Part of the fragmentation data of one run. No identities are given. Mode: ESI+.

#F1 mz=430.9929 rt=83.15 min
MZ: [104.9618, 194.9773, 208.9738, 210.9637, 237.0679, 289.3409, 311.3499, 312.2867, 318.8820, 320.9087, 342.2135, 343.0379, 345.0715, 346.1472, 349.0378, 357.2900, 369.2227, 371.2549, 373.2169, 385.2863, 388.1204, 389.2018, 394.3029, 395.2393, 412.4303, 413.3057, 414.2146, 422.4466]
height: [208, 72, 72, 81, 272, 66, 885, 241, 557, 999, 79, 227, 83, 153, 525, 68, 76, 374, 283, 75, 97, 108, 69, 134, 309, 790, 200, 81]

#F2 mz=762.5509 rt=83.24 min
MZ: [100.1114, 184.0726, 185.0764, 186.0777, 551.3243, 607.3879, 663.4492]
height: [999, 648, 124, 53, 96, 167, 114]

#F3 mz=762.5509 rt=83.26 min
MZ: [184.0447, 185.0903, 505.5809, 607.5494, 663.4683, 664.2637, 677.2153, 678.0506, 680.3636, 684.9203, 702.3790, 703.3915, 704.2573, 705.2067, 726.4243, 744.7407, 745.8101]
height: [167, 50, 42, 130, 999, 46, 117, 82, 80, 42, 147, 120, 42, 141, 55, 306, 184]

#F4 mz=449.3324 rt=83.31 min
MZ: [105.9189, 111.8726, 120.9189, 131.0078, 149.0233, 179.0264, 181.1427, 185.9667, 266.9855, 367.1772, 389.2349, 391.4250, 431.3425, 431.3939]
height: [269, 370, 256, 353, 999, 716, 240, 353, 578, 367, 540, 290, 401, 608]

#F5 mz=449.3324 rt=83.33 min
MZ: [85.0267, 99.1096, 140.9997, 142.1031, 143.1691, 267.0609, 289.1729, 290.1179, 291.2075, 308.1662, 309.1877, 347.2255, 361.3134, 365.0775, 367.0352, 373.2942, 375.2632, 387.3306, 389.1494, 390.2239, 391.1621, 392.1738, 405.4011, 407.2754, 408.2420, 413.4011, 431.3158, 432.3372]
height: [88, 83, 161, 156, 70, 55, 128, 223, 287, 84, 55, 48, 77, 122, 147, 55, 46, 47, 437, 111, 254, 63, 75, 63, 45, 118, 999, 210]

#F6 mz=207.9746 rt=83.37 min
MZ: [98.0868, 109.0830, 110.0349, 114.0271, 115.9117, 123.0127, 124.0133, 125.0107, 131.0765, 135.0345, 136.0194, 137.1191, 138.1604, 146.0555, 149.0427, 151.9440, 164.1509, 165.0729, 166.1256, 166.9900, 179.0571, 180.2180, 189.2420, 190.1545, 191.1404]
height: [207, 74, 127, 81, 59, 165, 248, 67, 80, 79, 48, 53, 68, 63, 40, 45, 144, 495, 407, 320, 115, 310, 396, 999, 526]

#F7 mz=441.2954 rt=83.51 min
MZ: [181.1477, 251.1490, 259.1048, 269.2632, 295.1222, 301.3494, 309.2781, 311.1777, 315.1819, 327.1799, 337.2202, 353.3080, 356.1512, 357.2037, 359.1483, 367.2803, 381.1457, 382.2275, 383.2693, 384.2511, 385.3282, 395.4151, 399.4499, 405.2966, 423.3243, 424.2890, 432.3564, 433.1857]
height: [83, 93, 164, 103, 78, 100, 311, 161, 384, 125, 100, 284, 84, 176, 225, 171, 711, 160, 412, 127, 191, 125, 113, 150, 999, 309, 76, 93]

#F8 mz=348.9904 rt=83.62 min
MZ: [151.1047, 165.1303, 179.0939, 186.9024, 191.1721, 223.1528, 233.2199, 238.2089, 247.0285, 249.2538, 253.1811, 261.2642, 263.0833, 267.0324, 275.1836, 277.2063, 287.2214, 289.0992, 290.0236, 291.0768, 292.0649, 305.2435, 307.1546, 313.2471, 330.3145, 331.2088, 332.2203, 340.0691]
height: [77, 42, 46, 76, 51, 44, 67, 62, 62, 95, 44, 64, 55, 176, 73, 112, 98, 435, 102, 350, 53, 135, 141, 57, 115, 999, 180, 137]

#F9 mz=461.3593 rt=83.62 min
MZ: [106.9447, 149.0228, 194.9114, 195.0979, 206.1531, 218.0067, 222.9745, 238.9963, 318.1230, 367.0929, 387.1610, 417.2946, 443.3934, 457.9847]
height: [65, 999, 75, 130, 61, 61, 78, 65, 67, 65, 73, 72, 58, 53]

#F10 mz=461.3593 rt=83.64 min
MZ: [85.0187, 99.1115, 141.0787, 148.9560, 155.0793, 255.1151, 289.1028, 303.0529, 307.2116, 317.2349, 321.2167, 373.3694, 376.3958, 377.1821, 379.0594, 387.2913, 401.1190, 402.1389, 403.2901, 405.2972, 415.3500, 417.3387, 442.4056, 443.3662, 444.3048, 445.2985, 452.7448, 461.3651]
height: [181, 274, 409, 77, 420, 72, 604, 474, 321, 63, 245, 91, 91, 84, 150, 87, 310, 81, 323, 78, 73, 62, 72, 700, 216, 62, 127, 999]

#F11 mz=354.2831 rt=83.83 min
MZ: [103.0020, 175.0727, 294.1237, 336.3190, 337.2859]
height: [999, 607, 103, 221, 309]

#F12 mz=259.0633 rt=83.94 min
MZ: [114.9470, 133.0050, 139.1024, 153.1163, 156.9231, 163.0563, 177.0522, 185.0085, 187.1508, 196.1108, 198.2518, 199.0568, 200.1591, 201.1417, 213.2149, 214.1673, 215.1528, 216.1902, 216.9957, 223.0880, 227.1614, 240.1950, 241.0980, 242.0563]
height: [71, 82, 70, 49, 493, 74, 216, 68, 58, 63, 61, 360, 57, 85, 61, 73, 104, 115, 999, 102, 56, 291, 813, 165]

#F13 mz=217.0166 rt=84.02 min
MZ: [59.0811, 114.0452, 115.0250, 135.0229, 147.1069, 154.9783, 157.1238, 157.9946, 159.0462, 173.1236, 175.0672, 189.2269, 198.0737, 199.0924, 199.9664]
height: [94, 63, 71, 56, 43, 353, 999, 51, 70, 580, 99, 53, 69, 489, 74]

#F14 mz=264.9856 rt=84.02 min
MZ: [221.9919, 222.9758, 223.9774, 247.2411, 264.9859]
height: [93, 999, 225, 81, 825]

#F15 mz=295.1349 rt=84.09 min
MZ: [123.0525, 125.1644, 137.1491, 139.0851, 149.1692, 167.0856, 179.0953, 181.1032, 207.0765, 219.2023, 221.1877, 223.1039, 235.1942, 236.1288, 237.1566, 249.2471, 251.1996, 253.1086, 259.2831, 267.2999, 276.2727, 277.1664, 278.2486]
height: [99, 41, 72, 42, 67, 47, 153, 45, 71, 44, 74, 60, 265, 78, 383, 91, 43, 87, 106, 63, 65, 999, 116]

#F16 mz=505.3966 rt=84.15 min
MZ: [319.1013, 321.2374, 323.1467, 347.2389, 363.0524, 375.3052, 377.3541, 403.2819, 405.2711, 417.3780, 420.1655, 421.1735, 422.9984, 424.2157, 429.4590, 443.4913, 445.2487, 446.3022, 447.2778, 448.3301, 461.4023, 463.4205, 469.3549, 486.7460, 487.4412, 488.3683, 496.7356, 497.5412]
height: [46, 52, 46, 52, 57, 62, 79, 76, 80, 104, 103, 115, 133, 71, 51, 65, 352, 67, 278, 57, 71, 48, 107, 53, 999, 335, 322, 148]

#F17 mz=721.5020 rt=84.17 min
MZ: [184.0712, 325.2398, 477.4971, 485.4761, 507.5292, 537.6233, 539.6609, 556.9063, 576.8457, 578.9513, 597.5590, 607.6228, 636.2661, 637.1644, 639.6071, 643.6012, 647.5469, 658.9180, 661.3182, 662.2951, 663.4624, 664.5291, 685.5631, 686.5383, 691.4822, 703.5416, 704.6609, 713.7759]
height: [116, 104, 107, 129, 107, 112, 82, 122, 87, 86, 106, 87, 374, 270, 205, 98, 109, 84, 835, 257, 484, 127, 143, 184, 100, 999, 477, 124]

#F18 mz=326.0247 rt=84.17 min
MZ: [98.9835, 223.9940, 224.9780, 233.0355, 249.9733, 266.0045, 266.9857, 267.0098, 267.9927]
height: [138, 314, 542, 41, 122, 96, 999, 214, 73]

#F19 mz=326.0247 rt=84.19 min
MZ: [133.0448, 137.0388, 197.0089, 239.2431, 245.0230, 250.9464, 253.1901, 266.9293, 268.1200, 269.0775, 285.1473, 308.3364, 309.2717, 310.2318, 318.3528]
height: [53, 63, 74, 45, 80, 257, 53, 999, 47, 64, 51, 75, 230, 66, 45]

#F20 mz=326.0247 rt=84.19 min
MZ: [223.9772, 224.9780, 266.0049, 266.9883]
height: [42, 187, 437, 999]

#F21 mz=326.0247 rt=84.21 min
MZ: [183.0772, 251.0770, 252.1228, 265.1760, 265.9826, 266.9532, 268.0824, 284.2455, 290.2161, 291.2470, 307.1756, 308.2253, 309.1474]
height: [41, 49, 56, 178, 999, 399, 78, 115, 60, 71, 245, 478, 174]

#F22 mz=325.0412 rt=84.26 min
MZ: [136.9906, 180.9515, 193.0847, 195.1329, 237.1533, 242.9674, 251.1789, 263.1575, 264.1046, 264.9778, 266.0111, 267.0480, 279.2588, 282.0816, 283.1449, 289.2600, 306.1974, 307.2185, 308.1455]
height: [42, 119, 51, 47, 87, 63, 55, 61, 75, 999, 306, 268, 93, 59, 90, 133, 241, 865, 109]

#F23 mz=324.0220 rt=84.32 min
MZ: [123.0305, 178.9933, 179.9896, 209.0402, 210.1151, 225.1263, 235.1399, 236.1248, 238.9781, 242.0484, 249.1492, 251.0874, 261.1715, 263.2141, 264.0159, 264.9790, 265.9765, 266.9009, 277.2215, 278.2311, 282.1988, 287.2314, 288.2764, 289.2407, 296.2555, 305.1871, 306.1634, 307.1140]
height: [52, 141, 106, 62, 44, 50, 123, 61, 333, 53, 100, 44, 115, 92, 830, 487, 120, 109, 57, 52, 141, 87, 142, 89, 42, 381, 999, 259]

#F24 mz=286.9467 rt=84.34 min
MZ: [104.9917, 177.0666]
height: [999, 139]

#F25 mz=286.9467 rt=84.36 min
MZ: [104.9741, 122.9511, 177.0782, 204.9957, 213.1591, 225.0728, 226.1906, 227.0911, 228.1320, 228.9648, 241.2426, 243.2648, 244.1355, 245.0340, 251.0800, 268.2555, 269.1969, 270.2095]
height: [999, 50, 108, 148, 54, 60, 77, 191, 43, 228, 47, 80, 58, 77, 52, 94, 417, 124]

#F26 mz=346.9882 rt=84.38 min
MZ: [167.0391, 187.0263, 189.1787, 221.2590, 232.1277, 245.1312, 249.1928, 251.1323, 262.0109, 264.9715, 269.1834, 272.1087, 275.0873, 285.2520, 286.3339, 287.1291, 288.1971, 289.1190, 290.1651, 291.2324, 301.2737, 302.3192, 303.1865, 304.1960, 305.0466, 319.3588, 329.2485, 330.1871]
height: [55, 206, 52, 49, 47, 51, 105, 66, 83, 232, 41, 41, 53, 46, 59, 327, 64, 198, 62, 51, 81, 64, 116, 66, 105, 51, 999, 67]

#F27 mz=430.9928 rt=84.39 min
MZ: [98.9836, 104.9917, 205.9622, 208.9528, 210.9494, 227.0405, 311.2935, 312.2964, 320.9189, 343.0171]
height: [999, 795, 51, 446, 273, 51, 623, 88, 63, 84]

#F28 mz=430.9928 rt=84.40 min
MZ: [104.9763, 209.0284, 237.1327, 245.1106, 259.1067, 283.2051, 311.2901, 318.9353, 320.9369, 322.0333, 327.2079, 341.2798, 343.0536, 346.2022, 349.0928, 357.3094, 360.6854, 369.4420, 370.2762, 371.1893, 373.2224, 385.3830, 387.2550, 388.7408, 395.2504, 412.3980, 413.3719, 414.2161]
height: [238, 150, 255, 48, 65, 49, 855, 463, 999, 61, 55, 54, 227, 127, 527, 82, 87, 110, 81, 266, 303, 61, 86, 93, 184, 325, 582, 124]

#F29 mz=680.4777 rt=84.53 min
MZ: [294.3319, 309.1733, 453.4182, 497.4122, 511.3916, 535.4749, 548.3612, 567.3608, 568.4258, 593.5748, 595.4837, 596.3294, 597.2531, 599.3155, 603.5132, 606.4395, 620.2185, 621.1923, 622.2507, 623.0424, 623.8748, 624.5259, 636.9122, 644.5276, 645.5271, 650.5273, 662.4180, 663.5610]
height: [55, 58, 58, 54, 104, 89, 66, 60, 90, 87, 376, 135, 80, 112, 71, 77, 310, 264, 260, 107, 67, 249, 77, 159, 116, 64, 999, 698]

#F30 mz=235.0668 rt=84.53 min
MZ: [114.9518, 132.9626, 156.9988, 179.1063, 193.0198, 235.0685]
height: [95, 230, 202, 54, 999, 81]

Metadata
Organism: Homo sapiens
Instrument: LTQ Orbitrap Velos
Sample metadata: time: 24 hours; method: lipidomics, positive mode; treatment: MERS-CoV delta4b mutant infection; material: Calu-3 2B4 cells
Project: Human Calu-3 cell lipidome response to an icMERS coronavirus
